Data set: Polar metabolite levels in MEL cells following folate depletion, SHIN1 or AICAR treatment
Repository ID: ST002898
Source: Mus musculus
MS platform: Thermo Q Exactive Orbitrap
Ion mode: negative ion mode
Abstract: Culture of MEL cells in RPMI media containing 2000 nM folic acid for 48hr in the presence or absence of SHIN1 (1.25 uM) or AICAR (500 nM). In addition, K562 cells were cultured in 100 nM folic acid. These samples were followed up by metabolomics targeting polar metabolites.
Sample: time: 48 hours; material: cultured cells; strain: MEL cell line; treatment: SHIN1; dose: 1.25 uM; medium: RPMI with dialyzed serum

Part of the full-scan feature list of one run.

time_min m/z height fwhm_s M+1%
4.70 331.011 6.5e5 13 -
4.70 210.986 6.5e5 26 -
4.70 117.014 4.1e5 7 -
4.70 117.023 3.7e5 21 -
4.70 182.994 2.2e5 7 -
4.70 513.018 1.9e5 10 -
4.70 194.042 1.9e5 26 -
4.70 281.051 1.3e5 14 -
4.70 267.035 1.1e5 17 -
4.70 221.066 1.1e5 24 -
4.70 138.019 1.0e5 24 -
4.70 332.030 9.6e4 31 -
4.70 199.036 9.0e4 7 -
4.70 86.025 8.7e4 73 -
4.70 375.037 7.7e4 10 -
4.72 300.987 7.6e5 11 -
4.72 432.118 3.4e5 20 -
4.72 336.065 3.3e5 30 -
4.72 210.040 3.2e5 18 -
4.72 389.016 3.1e5 23 23
4.72 130.022 2.8e5 21 -
4.72 481.063 2.5e5 18 -
4.72 254.030 2.3e5 16 -
4.72 158.046 1.7e5 20 -
4.72 189.013 1.6e5 9 -
4.72 261.025 1.4e5 24 -
4.72 466.083 1.4e5 24 -
4.72 139.001 1.3e5 34 -
4.72 276.072 1.3e5 109 -
4.72 139.051 9.8e4 50 -
4.72 259.093 8.6e4 13 -
4.72 394.063 6.5e4 9 -
4.74 509.078 4.4e5 17 -
4.74 498.109 4.1e5 18 -
4.74 481.023 3.8e5 20 -
4.74 290.056 2.7e5 17 -
4.74 96.977 2.2e5 78 -
4.74 275.057 2.0e5 9 -
4.74 243.050 1.9e5 18 -
4.74 167.046 1.8e5 17 -
4.74 347.061 1.6e5 20 -
4.74 163.051 1.1e5 26 -
4.74 258.986 7.8e4 19 -
4.77 379.068 7.0e5 21 15
4.77 132.030 2.5e5 14 -
4.77 477.051 1.9e5 23 -
4.77 121.040 1.6e5 19 -
4.77 506.095 1.2e5 9 -
4.77 227.201 1.1e5 16 -
4.77 535.074 1.1e5 24 -
4.77 259.026 1.1e5 11 -
4.77 482.083 1.0e5 19 -
4.77 517.063 9.1e4 16 -
4.77 317.051 9.1e4 46 -
4.77 267.062 7.9e4 21 -
4.77 253.217 6.6e4 23 -
4.79 566.089 9.7e5 21 -
4.79 307.083 7.2e5 18 20
4.79 182.990 6.9e5 40 -
4.79 152.980 3.8e5 40 -
4.79 104.035 3.2e5 17 -
4.79 117.015 2.7e5 9 -
4.79 179.056 1.5e5 134 -
4.79 306.087 1.5e5 17 -
4.79 131.035 1.1e5 36 -
4.79 333.013 1.1e5 6 -
4.79 198.004 8.5e4 20 -
4.79 256.236 8.1e4 68 -
4.79 82.030 7.2e4 43 -
4.81 709.071 3.4e5 27 -
4.81 243.080 2.5e5 21 -
4.81 440.068 2.1e5 21 -
4.81 446.075 1.6e5 24 -
4.81 381.031 1.4e5 33 -
4.81 154.014 1.1e5 17 -
4.81 74.025 1.1e5 21 -
4.81 393.067 1.0e5 26 -
4.81 142.051 9.6e4 59 -
4.81 154.087 8.8e4 52 -
4.81 198.965 8.8e4 23 -
4.81 510.081 8.4e4 16 -
4.81 406.043 8.3e4 19 -
4.81 252.022 7.7e4 23 -
4.81 412.073 7.3e4 26 -
4.84 171.030 1.7e5 40 -
4.84 127.999 1.6e5 26 -
4.84 440.140 1.4e5 24 -
4.84 350.072 8.9e4 17 -
4.84 725.045 8.7e4 19 -
4.86 479.083 6.5e5 17 -
4.86 83.014 6.2e5 17 -
4.86 112.004 4.2e5 24 -
4.86 172.025 3.5e5 43 -
4.86 567.090 2.3e5 23 -
4.86 119.035 2.1e5 46 -
4.86 451.086 1.9e5 17 -
4.86 172.001 1.8e5 23 -
4.86 507.079 1.3e5 10 -
4.86 448.126 9.3e4 16 -
4.86 925.099 9.1e4 14 -
